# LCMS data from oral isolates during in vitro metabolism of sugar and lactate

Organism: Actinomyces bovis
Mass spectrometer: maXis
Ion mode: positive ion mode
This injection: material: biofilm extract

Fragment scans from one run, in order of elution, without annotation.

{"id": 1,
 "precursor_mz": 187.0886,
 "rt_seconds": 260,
 "peaks": [[104.047,6],[116.973,10],[117.061,7],[119.048,6],[121.061,6],[124.009,6],[132.100,7],[134.965,7],[140.109,7],[143.038,7],[159.092,10],[160.074,7],[164.073,7],[187.086,100]]}

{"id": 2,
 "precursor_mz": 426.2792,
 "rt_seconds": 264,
 "peaks": [[125.070,11],[173.011,10],[181.097,100],[182.104,11],[243.106,11],[335.038,11],[335.213,10],[346.063,10],[354.162,10],[360.078,10],[361.095,13],[375.960,12],[393.976,10],[401.988,13]]}

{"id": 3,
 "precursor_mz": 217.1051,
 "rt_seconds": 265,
 "peaks": [[101.950,13],[121.066,14],[141.046,16],[154.128,14],[159.069,14],[165.007,14],[174.995,20],[175.995,14],[177.109,14],[185.068,16],[194.993,14],[200.098,14],[215.117,100],[217.103,37]]}

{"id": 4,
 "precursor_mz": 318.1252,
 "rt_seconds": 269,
 "peaks": [[130.065,9],[137.096,9],[144.081,10],[157.080,9],[171.096,12],[177.981,9],[182.085,12],[191.025,11],[195.176,10],[199.083,9],[241.121,8],[277.104,11],[282.928,11],[318.123,100]]}

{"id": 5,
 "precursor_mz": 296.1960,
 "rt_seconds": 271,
 "peaks": [[121.063,8],[154.069,8],[159.071,9],[163.090,12],[195.087,8],[198.205,10],[199.057,11],[205.922,8],[236.161,100],[237.161,23],[257.242,9],[262.116,8],[271.087,8],[296.195,14]]}

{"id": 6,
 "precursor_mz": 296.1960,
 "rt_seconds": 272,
 "peaks": [[120.041,10],[137.045,11],[142.998,11],[172.941,11],[178.002,12],[213.074,11],[227.213,12],[232.925,14],[233.064,11],[236.162,100],[237.164,14],[256.967,11],[257.248,20],[279.228,12]]}

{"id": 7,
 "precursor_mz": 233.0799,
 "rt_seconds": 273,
 "peaks": [[101.946,10],[103.059,12],[110.055,10],[117.055,10],[142.069,10],[154.044,12],[160.992,10],[163.049,10],[165.122,10],[194.124,10],[194.943,11],[206.005,10],[210.955,15],[233.078,100]]}

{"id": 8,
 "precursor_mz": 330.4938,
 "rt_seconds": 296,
 "peaks": [[91.053,9],[95.089,10],[210.183,100],[211.135,9],[211.187,28],[227.211,74],[228.217,15],[249.999,9],[253.184,14],[271.217,16],[294.135,9],[297.953,9],[309.106,13],[328.275,9]]}

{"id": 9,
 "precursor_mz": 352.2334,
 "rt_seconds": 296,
 "peaks": [[100.974,9],[190.080,9],[220.103,8],[234.093,9],[249.189,13],[277.114,8],[280.107,11],[292.198,20],[318.125,8],[328.935,8],[331.221,9],[331.953,8],[350.185,9],[352.230,100]]}

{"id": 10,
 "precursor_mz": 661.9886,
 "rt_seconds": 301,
 "peaks": [[274.101,13],[355.152,11],[370.416,10],[375.058,11],[389.179,13],[441.273,14],[476.968,10],[527.891,12],[593.823,10],[622.320,13],[636.982,14],[654.775,12],[659.984,100],[661.994,17]]}

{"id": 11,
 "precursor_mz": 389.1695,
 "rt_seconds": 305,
 "peaks": [[193.987,55],[220.961,55],[250.110,60],[261.974,54],[262.110,63],[270.099,100],[287.110,60],[297.124,58],[302.079,56],[305.096,59],[316.095,53],[346.990,52],[350.993,55],[360.009,93]]}

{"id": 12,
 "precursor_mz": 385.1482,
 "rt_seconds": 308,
 "peaks": [[111.083,15],[123.075,14],[177.101,14],[233.168,15],[273.982,17],[319.878,15],[321.224,17],[323.128,18],[340.011,17],[350.017,14],[352.016,15],[366.165,14],[382.222,15],[385.146,100]]}

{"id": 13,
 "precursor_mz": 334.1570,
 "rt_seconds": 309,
 "peaks": [[122.069,10],[130.063,100],[132.079,9],[144.085,11],[149.061,11],[210.950,10],[221.926,12],[228.093,11],[258.881,10],[270.970,11],[275.120,10],[304.113,10],[313.062,14],[334.157,14]]}

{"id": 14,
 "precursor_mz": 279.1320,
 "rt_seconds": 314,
 "peaks": [[135.032,18],[158.926,13],[171.184,14],[191.075,17],[208.029,15],[221.091,16],[230.951,16],[250.028,19],[251.010,14],[259.965,18],[260.202,17],[262.925,13],[277.134,24],[279.132,100]]}

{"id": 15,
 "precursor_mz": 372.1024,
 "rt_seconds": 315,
 "peaks": [[205.120,51],[245.969,57],[247.088,49],[251.919,54],[270.924,67],[280.017,47],[284.101,51],[309.068,74],[310.988,47],[330.077,58],[338.998,100],[339.992,52],[349.005,95],[372.099,92]]}

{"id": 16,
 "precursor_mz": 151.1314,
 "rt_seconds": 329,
 "peaks": [[107.072,5],[110.006,4],[120.080,13],[121.083,4],[122.095,4],[132.008,4],[134.096,48],[134.940,3],[135.008,4],[135.103,100],[136.106,14],[138.091,3],[139.061,4],[151.130,27]]}

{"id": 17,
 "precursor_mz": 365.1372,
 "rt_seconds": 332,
 "peaks": [[107.967,14],[108.047,16],[115.951,13],[119.956,13],[181.045,13],[227.034,20],[253.093,14],[276.727,16],[281.885,13],[291.937,15],[316.923,13],[317.164,12],[342.246,14],[365.138,100]]}

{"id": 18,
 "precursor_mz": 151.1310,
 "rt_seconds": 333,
 "peaks": [[102.881,4],[107.073,4],[108.985,4],[110.009,4],[118.067,5],[120.079,20],[122.060,5],[128.025,6],[132.007,5],[132.084,4],[134.097,45],[135.103,100],[136.107,29],[151.130,29]]}

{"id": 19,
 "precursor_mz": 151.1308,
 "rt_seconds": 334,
 "peaks": [[104.009,3],[105.072,3],[106.062,3],[108.080,3],[116.932,3],[120.082,13],[128.988,3],[131.084,3],[133.099,3],[134.096,31],[135.103,100],[136.107,13],[138.049,4],[151.130,22]]}

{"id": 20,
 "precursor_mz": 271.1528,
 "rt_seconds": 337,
 "peaks": [[129.954,11],[136.975,12],[139.886,12],[158.964,13],[175.922,11],[201.124,12],[211.144,13],[213.048,25],[219.177,14],[228.060,13],[229.934,13],[246.137,15],[246.975,13],[271.150,100]]}

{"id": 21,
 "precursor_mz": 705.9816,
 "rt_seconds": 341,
 "peaks": [[284.145,12],[429.909,10],[481.088,12],[500.923,14],[518.001,12],[589.143,16],[602.027,11],[622.017,11],[622.062,11],[644.007,100],[645.017,26],[645.924,10],[646.032,12],[705.983,23]]}

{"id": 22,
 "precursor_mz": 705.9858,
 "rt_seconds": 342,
 "peaks": [[171.069,15],[184.075,14],[206.108,14],[209.119,14],[249.971,15],[299.098,13],[415.876,16],[500.487,13],[505.938,13],[533.962,15],[555.964,16],[584.885,13],[644.013,100],[645.006,15]]}

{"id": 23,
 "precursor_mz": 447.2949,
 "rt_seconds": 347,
 "peaks": [[176.067,11],[249.113,12],[272.955,14],[274.955,13],[302.923,12],[325.990,14],[356.150,12],[365.020,18],[367.893,13],[371.931,12],[395.969,12],[407.031,12],[416.209,12],[447.292,100]]}

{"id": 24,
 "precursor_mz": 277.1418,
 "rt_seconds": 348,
 "peaks": [[120.080,12],[123.947,12],[158.931,12],[189.135,17],[202.130,12],[212.935,13],[221.156,13],[230.003,13],[235.966,12],[243.016,13],[268.946,12],[273.136,13],[275.159,13],[277.140,100]]}

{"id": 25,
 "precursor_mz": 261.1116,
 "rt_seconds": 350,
 "peaks": [[128.991,10],[133.078,7],[136.931,7],[144.944,7],[164.984,7],[173.006,8],[200.923,8],[205.888,8],[220.050,10],[231.097,8],[238.962,8],[239.110,11],[252.109,11],[261.108,100]]}

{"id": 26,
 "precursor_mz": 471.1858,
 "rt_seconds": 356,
 "peaks": [[138.051,11],[177.003,10],[187.128,11],[232.928,11],[235.120,10],[265.984,11],[269.119,10],[281.100,15],[387.144,10],[411.000,11],[426.072,11],[430.173,12],[452.964,11],[471.181,100]]}

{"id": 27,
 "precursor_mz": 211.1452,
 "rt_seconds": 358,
 "peaks": [[125.987,10],[130.065,11],[141.046,9],[141.067,9],[154.128,10],[169.009,9],[174.026,11],[179.077,10],[180.069,10],[184.094,9],[185.099,11],[200.980,9],[208.975,12],[211.143,100]]}

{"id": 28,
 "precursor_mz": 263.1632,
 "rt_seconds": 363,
 "peaks": [[125.024,11],[136.931,11],[169.097,10],[187.965,14],[192.959,10],[200.926,11],[201.098,10],[202.104,13],[225.086,12],[246.991,12],[254.974,10],[259.958,12],[261.111,13],[263.160,100]]}

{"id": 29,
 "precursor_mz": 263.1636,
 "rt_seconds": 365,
 "peaks": [[119.960,7],[120.082,7],[161.086,6],[165.130,6],[165.191,6],[169.983,6],[179.960,8],[193.011,6],[200.067,7],[200.943,7],[231.094,8],[261.102,11],[261.138,12],[263.162,100]]}

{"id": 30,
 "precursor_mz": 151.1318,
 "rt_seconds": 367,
 "peaks": [[91.055,3],[95.069,3],[106.064,4],[117.981,4],[120.081,13],[122.094,7],[133.007,4],[134.096,35],[135.103,100],[136.107,20],[137.111,8],[148.110,8],[149.136,4],[151.129,15]]}

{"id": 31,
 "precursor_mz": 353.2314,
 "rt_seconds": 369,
 "peaks": [[99.081,8],[209.055,9],[227.103,8],[261.993,8],[267.111,8],[268.946,9],[287.942,9],[294.032,7],[305.896,7],[313.034,9],[317.221,7],[336.873,7],[351.216,9],[353.229,100]]}

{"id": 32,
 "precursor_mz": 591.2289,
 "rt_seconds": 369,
 "peaks": [[120.080,14],[200.039,12],[236.061,15],[273.126,14],[334.893,11],[347.103,18],[385.466,15],[427.141,12],[428.132,14],[444.157,40],[452.955,11],[499.152,13],[558.008,12],[591.225,100]]}

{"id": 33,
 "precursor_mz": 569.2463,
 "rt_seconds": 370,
 "peaks": [[120.079,21],[121.079,16],[181.093,12],[261.106,12],[263.138,100],[264.144,23],[279.125,13],[432.964,12],[441.018,12],[457.107,12],[499.583,12],[507.681,12],[551.225,18],[552.238,12]]}

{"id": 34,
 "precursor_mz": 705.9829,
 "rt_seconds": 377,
 "peaks": [[368.412,14],[390.877,13],[423.038,14],[447.057,16],[490.881,17],[564.547,16],[587.174,14],[602.016,14],[641.012,13],[644.014,100],[644.079,12],[645.006,36],[690.009,12],[694.349,14]]}

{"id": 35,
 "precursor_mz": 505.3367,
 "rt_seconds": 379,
 "peaks": [[137.047,7],[210.996,8],[257.982,7],[271.996,7],[326.371,8],[336.187,8],[377.111,7],[378.860,7],[386.146,7],[418.168,7],[427.955,10],[436.213,7],[447.988,9],[505.334,100]]}

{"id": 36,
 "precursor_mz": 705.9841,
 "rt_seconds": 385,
 "peaks": [[241.031,10],[267.049,12],[297.122,10],[325.932,11],[430.107,13],[444.385,13],[561.987,11],[563.516,14],[572.648,10],[582.006,10],[631.889,10],[644.007,100],[645.019,22],[705.977,11]]}

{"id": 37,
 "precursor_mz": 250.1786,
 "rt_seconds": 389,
 "peaks": [[111.080,9],[123.087,8],[145.100,8],[154.986,9],[166.941,9],[168.970,9],[186.945,17],[203.084,10],[211.140,9],[219.112,9],[222.113,8],[226.977,11],[232.136,10],[250.177,100]]}

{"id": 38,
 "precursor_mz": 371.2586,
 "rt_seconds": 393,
 "peaks": [[121.066,43],[152.989,45],[166.067,54],[209.047,50],[245.931,56],[248.002,45],[285.953,100],[307.154,54],[309.961,54],[316.141,46],[328.993,45],[347.665,45],[351.031,47],[369.161,83]]}

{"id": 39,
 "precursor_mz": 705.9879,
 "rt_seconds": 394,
 "peaks": [[209.101,16],[213.109,15],[333.100,16],[391.030,17],[435.984,14],[564.093,14],[587.873,19],[602.038,27],[614.560,17],[643.947,15],[644.004,100],[645.010,52],[690.207,14],[705.987,16]]}

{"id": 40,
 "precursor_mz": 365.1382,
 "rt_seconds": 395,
 "peaks": [[136.963,13],[145.098,13],[154.066,14],[217.011,14],[219.074,17],[221.159,16],[280.957,16],[289.914,13],[297.012,13],[299.094,13],[321.117,13],[321.185,13],[363.171,21],[365.134,100]]}

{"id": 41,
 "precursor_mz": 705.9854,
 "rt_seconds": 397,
 "peaks": [[223.096,17],[323.229,19],[453.387,16],[459.164,15],[475.166,13],[499.459,13],[555.106,13],[602.016,15],[636.660,15],[644.010,100],[645.017,18],[646.034,18],[654.658,16],[705.992,18]]}

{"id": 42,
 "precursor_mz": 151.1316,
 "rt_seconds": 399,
 "peaks": [[107.069,2],[120.079,9],[121.029,3],[122.097,2],[123.091,2],[132.005,2],[134.096,30],[134.942,3],[135.103,100],[136.106,4],[137.115,2],[149.012,2],[149.124,2],[151.131,12]]}

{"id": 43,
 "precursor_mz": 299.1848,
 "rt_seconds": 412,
 "peaks": [[115.074,48],[150.129,52],[169.097,47],[197.066,47],[202.090,63],[205.928,53],[227.143,73],[232.117,68],[256.141,58],[257.252,100],[268.101,67],[279.109,49],[281.187,51],[281.942,47]]}

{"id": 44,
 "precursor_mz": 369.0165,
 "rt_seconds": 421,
 "peaks": [[144.045,63],[154.083,64],[185.135,71],[233.940,70],[247.056,62],[286.940,62],[298.994,64],[300.911,66],[321.903,65],[331.956,91],[339.001,82],[349.004,100],[358.001,80],[360.063,68]]}

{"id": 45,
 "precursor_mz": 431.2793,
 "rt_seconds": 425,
 "peaks": [[136.057,7],[200.151,7],[210.046,7],[214.885,8],[275.159,8],[293.064,8],[294.995,7],[309.099,8],[371.156,9],[377.892,8],[397.198,8],[413.299,8],[429.233,11],[431.274,100]]}

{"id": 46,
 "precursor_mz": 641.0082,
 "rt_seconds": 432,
 "peaks": [[184.081,57],[310.960,55],[367.135,97],[414.270,59],[415.057,61],[442.805,55],[446.956,59],[453.175,100],[462.711,65],[462.822,76],[539.219,73],[564.051,58],[577.564,72],[602.009,81]]}

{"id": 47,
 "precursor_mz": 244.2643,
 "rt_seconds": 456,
 "peaks": [[125.097,11],[130.965,10],[139.007,10],[146.065,9],[147.010,9],[155.083,12],[156.002,12],[160.990,11],[178.954,10],[186.930,13],[194.998,11],[201.135,12],[212.114,16],[244.265,100]]}

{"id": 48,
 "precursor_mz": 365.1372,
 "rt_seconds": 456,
 "peaks": [[177.947,16],[182.984,15],[231.094,14],[262.861,13],[316.141,14],[325.139,16],[329.665,14],[334.911,13],[335.166,17],[347.097,17],[349.653,12],[356.898,13],[360.237,12],[365.134,100]]}

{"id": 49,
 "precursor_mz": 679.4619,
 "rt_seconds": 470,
 "peaks": [[288.936,10],[300.952,10],[313.179,12],[339.184,17],[365.134,14],[416.294,11],[424.882,10],[461.167,9],[481.158,15],[513.221,10],[543.896,9],[547.951,10],[625.372,10],[679.459,100]]}

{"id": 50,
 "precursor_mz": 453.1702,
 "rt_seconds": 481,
 "peaks": [[140.999,13],[150.127,9],[197.128,13],[297.091,11],[314.851,10],[338.974,9],[360.241,10],[361.213,10],[387.250,10],[388.944,9],[400.015,12],[421.096,11],[447.255,9],[453.166,100]]}

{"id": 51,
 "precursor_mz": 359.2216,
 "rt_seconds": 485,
 "peaks": [[101.058,3],[136.003,3],[221.073,3],[222.995,3],[267.167,3],[273.956,3],[283.190,3],[314.028,3],[320.943,3],[324.099,3],[328.084,3],[328.968,3],[357.203,10],[359.219,100]]}

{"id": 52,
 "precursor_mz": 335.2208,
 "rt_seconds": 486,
 "peaks": [[151.993,10],[204.013,10],[209.119,9],[233.092,13],[256.269,9],[261.949,9],[269.184,11],[274.098,12],[275.166,13],[276.086,11],[283.076,14],[297.098,14],[329.214,11],[335.218,100]]}

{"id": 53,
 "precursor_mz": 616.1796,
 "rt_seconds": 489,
 "peaks": [[135.005,12],[272.926,12],[290.202,12],[335.161,12],[347.231,13],[425.198,12],[489.788,12],[494.380,12],[498.143,18],[540.009,12],[557.164,48],[558.168,23],[559.162,12],[616.176,100]]}

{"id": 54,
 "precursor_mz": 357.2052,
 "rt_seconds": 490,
 "peaks": [[105.073,13],[163.151,13],[168.007,13],[184.073,14],[219.018,15],[221.153,13],[261.189,13],[265.069,13],[296.961,14],[316.010,13],[319.387,14],[321.664,17],[355.233,15],[357.204,100]]}

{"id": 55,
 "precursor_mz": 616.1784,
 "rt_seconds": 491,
 "peaks": [[195.115,11],[335.157,12],[353.193,10],[382.923,11],[409.174,11],[471.101,11],[497.167,12],[498.153,14],[521.000,10],[555.175,32],[557.161,60],[558.161,45],[614.173,13],[616.177,100]]}

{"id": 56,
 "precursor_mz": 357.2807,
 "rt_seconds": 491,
 "peaks": [[119.086,12],[121.105,10],[135.120,12],[193.124,13],[201.165,10],[222.157,11],[243.218,14],[245.009,10],[282.100,14],[317.115,11],[321.259,11],[337.970,10],[338.182,12],[357.277,100]]}

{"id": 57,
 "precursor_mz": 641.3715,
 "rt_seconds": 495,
 "peaks": [[132.084,34],[272.210,40],[281.094,30],[327.105,31],[341.208,36],[357.207,31],[428.866,30],[465.332,35],[470.924,31],[472.013,37],[480.879,30],[544.054,29],[639.350,42],[641.362,100]]}

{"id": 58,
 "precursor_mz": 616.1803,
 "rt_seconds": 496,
 "peaks": [[407.323,5],[468.366,4],[498.150,11],[509.975,4],[514.524,4],[520.015,5],[528.143,4],[555.167,5],[557.161,53],[558.165,26],[559.154,12],[559.185,6],[614.183,9],[616.175,100]]}

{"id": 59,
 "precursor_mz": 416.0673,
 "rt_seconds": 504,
 "peaks": [[143.086,23],[160.991,31],[183.960,17],[191.146,19],[223.120,17],[265.011,20],[299.029,18],[334.103,22],[337.101,100],[338.109,18],[371.057,18],[399.081,23],[413.302,18],[416.066,70]]}

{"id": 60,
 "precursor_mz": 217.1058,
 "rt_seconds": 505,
 "peaks": [[100.992,15],[105.033,47],[138.044,16],[147.041,17],[160.990,37],[167.087,18],[174.989,14],[176.101,20],[179.000,36],[195.047,16],[195.082,26],[197.010,73],[205.100,17],[217.102,100]]}
